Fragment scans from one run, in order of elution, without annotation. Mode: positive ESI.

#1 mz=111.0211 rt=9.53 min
# ++++ [above 50% of base peak]
87.0048 96.0102
# +++ [20-50%]
79.0182 100.0146 106.0141
# ++ [5-20%]
86.9837 89.0028 97.0132 97.0279 99.0113 100.9484 109.0161

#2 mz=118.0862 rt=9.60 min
# ++++ [above 50% of base peak]
118.0872
# ++ [5-20%]
76.9372

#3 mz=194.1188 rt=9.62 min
# ++++ [above 50% of base peak]
194.1212
# ++ [5-20%]
132.0001 134.0665 135.0438 136.0458 150.9951 186.0070
# + [below 5%]
98.9869 116.9694 148.0871 167.0699

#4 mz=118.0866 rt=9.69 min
# ++++ [above 50% of base peak]
118.0869
# ++ [5-20%]
89.0124

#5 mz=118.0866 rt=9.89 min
# ++++ [above 50% of base peak]
118.0872
# ++ [5-20%]
116.9719 117.0637 117.9608 118.0670

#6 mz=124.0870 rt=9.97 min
# ++++ [above 50% of base peak]
124.0863
# ++ [5-20%]
115.9632

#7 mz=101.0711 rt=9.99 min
# ++++ [above 50% of base peak]
101.0681
# ++ [5-20%]
100.0155 100.0773 100.1110

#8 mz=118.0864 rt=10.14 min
# ++++ [above 50% of base peak]
118.0866
# ++ [5-20%]
116.9738 117.0712 117.9568

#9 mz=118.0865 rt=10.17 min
# ++++ [above 50% of base peak]
118.0871
# ++ [5-20%]
94.9457

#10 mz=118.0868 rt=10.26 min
# ++++ [above 50% of base peak]
118.0858
# + [below 5%]
77.9466

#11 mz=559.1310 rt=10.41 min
# ++++ [above 50% of base peak]
559.1371
# ++ [5-20%]
225.0447 371.1009 457.1774
# + [below 5%]
200.9552 264.8439 299.0646 317.2360 355.0748 357.0610 362.9330 367.9530 427.1478 441.1666 444.0328 495.9633 528.1559 550.9053

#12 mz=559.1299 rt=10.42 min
# ++++ [above 50% of base peak]
559.1304
# + [below 5%]
149.0275 208.0390 223.0676 226.0599 287.0066 288.9759 300.0314 344.9191 357.0768 362.6988 371.8131 374.1100 511.9802 536.5187 550.3521 556.1211 556.5095

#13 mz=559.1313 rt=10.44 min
# ++++ [above 50% of base peak]
559.1316
# ++ [5-20%]
373.1038
# + [below 5%]
118.0021 131.0855 195.1822 202.9821 223.0632 224.0685 225.0533 229.0061 241.0550 264.9650 299.0490 301.0565 371.1110 374.0906 496.0453 549.2090

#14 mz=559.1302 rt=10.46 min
# ++++ [above 50% of base peak]
559.1306
# + [below 5%]
171.0936 197.2450 225.0527 227.0355 227.9511 268.0126 288.9181 299.0250 299.0866 339.1603 355.0752 373.1028 374.1067 392.7649 463.7671 516.3558 557.3433

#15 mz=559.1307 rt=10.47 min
# ++++ [above 50% of base peak]
559.1318
# + [below 5%]
109.1029 169.0865 208.0359 225.0522 226.0430 227.0413 299.0951 300.0577 300.1805 373.1078 388.9441 461.8947 474.1212 511.3485 515.1891 534.0321 544.4662

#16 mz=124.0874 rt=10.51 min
# ++++ [above 50% of base peak]
124.0874
# + [below 5%]
80.0550

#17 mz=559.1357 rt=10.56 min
# ++++ [above 50% of base peak]
559.1302
# ++ [5-20%]
162.0497 216.9273 219.0428 224.0687 257.1723 261.0579 274.9240 295.9537 373.0958 377.0390 427.3063 501.1406 537.7076 544.4642
# + [below 5%]
356.0791 387.9729 489.1425

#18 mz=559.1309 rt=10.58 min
# ++++ [above 50% of base peak]
559.1319
# ++ [5-20%]
176.0675 194.9401 225.0591 226.0358 226.9518 283.0466 299.2031 305.1434 310.0056 416.5038 438.8638 466.8707 481.9732 525.4186 557.3921
# + [below 5%]
196.9454 196.9798

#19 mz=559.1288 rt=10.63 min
# ++++ [above 50% of base peak]
559.1338
# ++ [5-20%]
129.9707 218.9193 226.0450 226.9476 246.0637 275.9627 284.9721 312.0990 373.1058 420.1203 468.7664 473.8312 505.1577 522.9716 528.4930 539.4085 551.0527

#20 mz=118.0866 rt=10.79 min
# ++++ [above 50% of base peak]
118.0860
# ++ [5-20%]
116.9751 117.9591
# + [below 5%]
117.0710 117.9772

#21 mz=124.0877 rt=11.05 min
# ++++ [above 50% of base peak]
124.0871
# ++ [5-20%]
123.0896 124.0404
# + [below 5%]
123.0525 123.1418

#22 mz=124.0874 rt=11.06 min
# ++++ [above 50% of base peak]
124.0867
# + [below 5%]
83.0610

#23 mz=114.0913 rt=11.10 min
# ++++ [above 50% of base peak]
99.0079 114.0877
# +++ [20-50%]
89.0018 90.0023 108.0047 111.0182
# ++ [5-20%]
91.0018 98.0072 100.0090 112.0151

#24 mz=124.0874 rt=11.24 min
# ++++ [above 50% of base peak]
124.0874
# + [below 5%]
116.9709

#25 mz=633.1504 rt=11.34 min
# ++++ [above 50% of base peak]
633.1490
# + [below 5%]
167.0512 223.0632 225.0565 299.0782 302.0604 355.0730 356.0713 357.0641 371.1024 372.1028 372.8410 373.1011 374.1036 431.1064 447.1194 628.5580 631.4415

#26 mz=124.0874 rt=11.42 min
# ++++ [above 50% of base peak]
124.0871
# ++ [5-20%]
115.9634

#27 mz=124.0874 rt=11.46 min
# ++++ [above 50% of base peak]
124.0874
# + [below 5%]
107.0588

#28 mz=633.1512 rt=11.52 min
# ++++ [above 50% of base peak]
633.1534
# ++ [5-20%]
87.0446 128.0445 577.2376
# + [below 5%]
226.9487 237.1431 287.0021 355.0639 360.0220 371.1060 418.1690 423.8800 457.8847 513.1284 535.0432 562.4977 566.8193 590.7529

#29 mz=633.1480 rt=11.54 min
# ++++ [above 50% of base peak]
633.1506
# ++ [5-20%]
158.9678 162.0907 184.0772 184.8849 186.8931 229.1404 237.0717 262.7321 263.2402 298.0696 356.0706 379.7954 387.2497 492.8801 576.9813 590.0924 631.4411

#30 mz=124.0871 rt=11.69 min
# ++++ [above 50% of base peak]
124.0877
# + [below 5%]
118.1595

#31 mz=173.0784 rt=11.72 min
# ++++ [above 50% of base peak]
173.0809
# ++ [5-20%]
109.1045 113.0351 130.0650 130.0819 131.0564 156.1747

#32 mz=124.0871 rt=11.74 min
# ++++ [above 50% of base peak]
124.0866
# + [below 5%]
84.0438

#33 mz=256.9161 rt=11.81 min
# ++++ [above 50% of base peak]
233.8994
# +++ [20-50%]
90.9764 251.9117
# ++ [5-20%]
195.1373 215.8862 228.8938 234.9046 235.8935 237.2185 251.8830 252.9155 253.8963 255.1275 255.1553 255.1900 256.9138
# + [below 5%]
220.0130 231.9114

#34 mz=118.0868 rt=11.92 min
# ++++ [above 50% of base peak]
118.0876
# +++ [20-50%]
116.9722 117.9602
# + [below 5%]
117.0904

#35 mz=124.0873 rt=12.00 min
# ++++ [above 50% of base peak]
124.0879
# + [below 5%]
84.0475

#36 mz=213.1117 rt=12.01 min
# ++++ [above 50% of base peak]
213.1115
# ++ [5-20%]
130.0603 130.0906 187.1160 195.1181 199.0889

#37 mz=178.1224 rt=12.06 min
# ++++ [above 50% of base peak]
178.1250
# ++ [5-20%]
119.0518 124.0902 139.0905
# + [below 5%]
165.0710

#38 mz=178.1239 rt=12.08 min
# ++++ [above 50% of base peak]
178.1248
# ++ [5-20%]
119.0462 126.0640 137.0448 137.9220 159.0827 171.0982
# + [below 5%]
153.9336

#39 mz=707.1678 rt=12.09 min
# ++++ [above 50% of base peak]
707.1696
# + [below 5%]
101.0596 226.0446 227.0133 227.0431 293.7038 357.0614 371.1070 372.1234 373.0945 377.2385 400.2724 414.3816 429.0981 535.6704 536.9426 639.0271 640.7258

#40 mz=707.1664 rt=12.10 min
# ++++ [above 50% of base peak]
707.1678
# + [below 5%]
147.0443 213.0716 225.0462 226.0477 244.0748 355.0761 366.2428 373.1024 374.0822 431.0910 447.1055 454.6503 489.2191 629.1009 662.9060 703.4825 704.1987

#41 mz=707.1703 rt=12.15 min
# ++++ [above 50% of base peak]
707.1689
# + [below 5%]
152.0519 186.1220 223.0499 223.0780 287.0189 355.0688 364.9226 371.0830 372.0982 373.7448 432.2700 447.1156 569.5956 586.6373 594.5787 605.1644 648.5634

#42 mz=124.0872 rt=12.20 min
# ++++ [above 50% of base peak]
124.0870
# + [below 5%]
82.0654

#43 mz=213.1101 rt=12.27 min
# ++++ [above 50% of base peak]
130.0869 140.0698 171.0813 211.0923

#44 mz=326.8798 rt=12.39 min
# ++++ [above 50% of base peak]
261.8959 279.9038
# +++ [20-50%]
210.8829 228.8907
# ++ [5-20%]
90.9735 97.0996 128.9634 158.9693 181.0867 224.8691 232.8624 233.8933 235.8977 245.8556 253.9098 263.8868 286.9191 325.2339

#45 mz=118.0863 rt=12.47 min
# ++++ [above 50% of base peak]
118.0858
# + [below 5%]
94.9432

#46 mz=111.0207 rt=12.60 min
# ++++ [above 50% of base peak]
97.0097
# +++ [20-50%]
88.0045 100.0148 106.0161 109.0197
# ++ [5-20%]
81.1094 87.0039 96.9337 107.0125

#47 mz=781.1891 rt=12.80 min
# ++++ [above 50% of base peak]
781.1871
# + [below 5%]
175.1388 225.0669 231.9645 355.0694 360.0460 360.7594 372.1034 373.1018 409.7989 443.0723 444.7335 445.1337 447.1255 454.7501 762.3620 777.4805 778.2153

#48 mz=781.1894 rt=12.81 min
# ++++ [above 50% of base peak]
781.1882
# ++ [5-20%]
355.0752 356.0783 371.1080 779.5222
# + [below 5%]
168.0355 223.0666 297.1027 342.9939 391.1356 408.0796 447.1105 577.1165 613.1806 736.2961 755.0781 768.3240 777.2201

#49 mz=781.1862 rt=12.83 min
# ++++ [above 50% of base peak]
781.1884
# + [below 5%]
184.0742 189.0518 223.0662 299.0559 355.0682 371.0978 373.1011 424.7422 431.5192 446.1184 448.1206 511.7861 615.6263 676.0955 736.0316 749.8432 779.5181

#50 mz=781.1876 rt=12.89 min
# ++++ [above 50% of base peak]
781.1853
# ++ [5-20%]
116.0801 162.0170 180.9887 265.0547 276.1752 276.9443 361.0216 372.1021 374.8034 447.1207 464.7022 479.7510 503.9851 552.0076 744.9814 778.2902 779.5004

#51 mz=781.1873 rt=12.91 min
# ++++ [above 50% of base peak]
781.1828
# ++ [5-20%]
99.0433 154.1186 215.0349 297.0844 298.0695 307.0095 346.7632 372.1060 374.1072 439.5266 442.7235 442.9034 443.3012 739.0334 778.1108 779.3145 779.3979

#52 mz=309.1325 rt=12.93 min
# ++++ [above 50% of base peak]
80.9460 93.1228 171.0644 187.0453 229.0754 245.2303 249.1406 270.2695 307.1862 307.3055
# +++ [20-50%]
168.0354 241.0974

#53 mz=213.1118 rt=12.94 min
# ++++ [above 50% of base peak]
213.1111
# ++ [5-20%]
130.0599 131.0657 184.1035 210.9824
# + [below 5%]
131.1402

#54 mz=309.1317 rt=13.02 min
# ++++ [above 50% of base peak]
309.1287
# +++ [20-50%]
80.9478
# ++ [5-20%]
82.9444 139.0517 179.0924 240.8978 256.8676 258.9263 266.0812 288.0807 288.1102 307.1187 307.2831
# + [below 5%]
273.9481

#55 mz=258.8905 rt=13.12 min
# ++++ [above 50% of base peak]
90.9769
# ++ [5-20%]
92.9828 94.9728 130.9591 158.9647 194.0112 216.1557 217.1190 228.1140 257.1322
# + [below 5%]
235.8965

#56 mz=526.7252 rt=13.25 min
# ++++ [above 50% of base peak]
190.9025
# ++ [5-20%]
163.9870 188.9093 190.8697 226.9449 249.8095 262.1067 288.8662 306.8834 342.7805 347.2487 370.9625 378.9441 380.8477 395.8551 505.0697 524.5806 524.6218

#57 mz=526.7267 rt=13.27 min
# ++++ [above 50% of base peak]
190.9027
# ++ [5-20%]
148.9261 177.0536 184.8904 184.9827 188.9346 190.8638 191.8985 208.9122 218.9207 247.9779 252.8732 290.9544 396.7656 410.7661 509.3985 523.6160 524.3245

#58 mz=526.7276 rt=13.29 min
# ++++ [above 50% of base peak]
190.9033
# ++ [5-20%]
150.8604 188.9019 191.9005 206.9733 226.9487 231.0531 268.8242 294.9447 357.1476 360.8127 388.8570 403.0157 412.7373 444.7265 457.8206 482.7479 524.6053

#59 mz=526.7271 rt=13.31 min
# ++++ [above 50% of base peak]
190.9022
# ++ [5-20%]
115.9683 167.0163 176.0449 184.8899 191.9150 203.8976 208.9115 226.9509 254.8853 264.9686 279.2299 332.7872 332.8918 360.7720 443.7219 523.5966 524.3522

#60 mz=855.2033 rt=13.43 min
# ++++ [above 50% of base peak]
855.2109
# ++ [5-20%]
190.9054 284.7906 355.2415 356.0753 373.0942 849.9083
# + [below 5%]
158.9651 226.9503 299.0644 301.1663 352.7947 484.8154 546.6597 622.7742 687.9474 797.3502 853.2424

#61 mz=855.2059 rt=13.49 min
# ++++ [above 50% of base peak]
855.2028
# ++ [5-20%]
108.0880 216.9174 225.0373 258.9693 262.1974 279.9681 283.0252 303.1901 319.1872 346.9401 352.1902 356.0671 522.0004 801.9473 819.9642 824.3556 852.7828

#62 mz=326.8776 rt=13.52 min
# ++++ [above 50% of base peak]
90.9765 158.9637
# +++ [20-50%]
261.8928 279.9083
# ++ [5-20%]
87.9798 91.9795 163.9081 221.8816 233.9043 235.8936 243.8857 255.9098 262.8975 263.8939 264.8852 281.9060 284.8117 284.9033

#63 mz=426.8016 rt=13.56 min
# ++++ [above 50% of base peak]
90.9766
# +++ [20-50%]
190.9009 259.8896 425.2917
# ++ [5-20%]
162.9142 184.8935 185.8885 208.9127 252.1184 252.8865 258.8848 281.0815 288.1634 339.1697 358.9404 365.7454 378.2014 423.8557

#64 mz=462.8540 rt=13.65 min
# ++++ [above 50% of base peak]
226.9511
# +++ [20-50%]
158.9666
# ++ [5-20%]
90.9754 94.0645 106.9666 157.0810 158.9428 162.0546 184.8931 243.8422 252.1221 252.9746 255.1988 258.9966 284.8098 352.8087 418.8999 460.2816

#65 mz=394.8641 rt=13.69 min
# ++++ [above 50% of base peak]
226.9524
# +++ [20-50%]
90.9775 158.9614 230.9852 393.1773
# ++ [5-20%]
80.9465 140.9981 162.9967 181.0377 182.8947 184.9831 227.0276 258.9416 272.9048 377.9196 393.3000

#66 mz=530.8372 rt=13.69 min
# ++++ [above 50% of base peak]
226.9533
# ++ [5-20%]
90.9735 107.9665 134.0215 135.0420 158.9620 161.0163 172.8645 185.0704 190.8951 233.9349 252.8773 283.0384 304.9835 327.8837 346.7824 352.7873 471.2176

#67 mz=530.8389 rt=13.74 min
# ++++ [above 50% of base peak]
226.9533
# ++ [5-20%]
90.9800 190.8997 208.9182 227.9571 251.8184 280.2686 298.0252 313.0319 315.8823 332.9836 358.9253 365.0622 393.3151 406.7885 460.9045 460.9784 496.8255

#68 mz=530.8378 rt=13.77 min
# ++++ [above 50% of base peak]
226.9497
# +++ [20-50%]
90.9768 158.9620 162.9937
# ++ [5-20%]
191.8996 210.8992 216.9156 268.1150 287.8327 295.9630 298.9793 299.1231 303.1927 334.8278 362.9335 391.2966 393.0132 396.1634

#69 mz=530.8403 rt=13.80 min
# ++++ [above 50% of base peak]
226.9504
# +++ [20-50%]
362.9252
# ++ [5-20%]
90.9737 158.9659 184.8900 190.9041 191.9033 209.9094 227.9544 228.9577 231.9236 294.9387 322.8265 330.1287 343.9024 415.7645 445.8674 471.2344

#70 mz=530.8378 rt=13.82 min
# ++++ [above 50% of base peak]
226.9534
# +++ [20-50%]
158.9607 190.8979 227.9570
# ++ [5-20%]
80.9491 90.9756 139.1305 162.0574 163.0019 192.9008 239.9859 246.0230 247.1189 362.9233 363.1211 461.0303 488.7740 529.3147

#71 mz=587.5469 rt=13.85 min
# ++++ [above 50% of base peak]
587.5482
# ++ [5-20%]
216.9428
# + [below 5%]
158.9671 169.0911 170.9986 184.8892 197.0750 226.9509 247.0816 248.8601 249.1450 270.1404 316.8477 352.7112 352.7996 541.0009 548.7879 585.5151

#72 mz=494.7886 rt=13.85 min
# ++++ [above 50% of base peak]
158.9653
# +++ [20-50%]
90.9781
# ++ [5-20%]
98.9199 147.0113 184.8763 226.9521 282.3140 282.8210 284.8154 302.8132 326.8690 342.9941 380.2703 410.4461 424.7967 430.8952 492.3141 493.2366

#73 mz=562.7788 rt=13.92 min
# ++++ [above 50% of base peak]
226.9524 559.5172 560.5223
# +++ [20-50%]
559.3826
# ++ [5-20%]
90.9685 158.9657 188.9862 267.0639 271.9986 282.2773 301.9089 328.9738 492.8450 516.3201 557.5710 560.3773 561.0099 561.1285

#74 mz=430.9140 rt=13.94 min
# ++++ [above 50% of base peak]
226.9496
# +++ [20-50%]
90.9742 158.9627
# ++ [5-20%]
135.0025 162.9922 184.8849 248.9544 252.8664 275.9621 304.1349 312.0629 320.8534 342.9470 383.9675 428.3473 428.7317 429.3199 429.3690

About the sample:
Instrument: maXis
Sample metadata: method: reverse phase C18, ESI positive, maXis Impact HD; run type: blank
Project: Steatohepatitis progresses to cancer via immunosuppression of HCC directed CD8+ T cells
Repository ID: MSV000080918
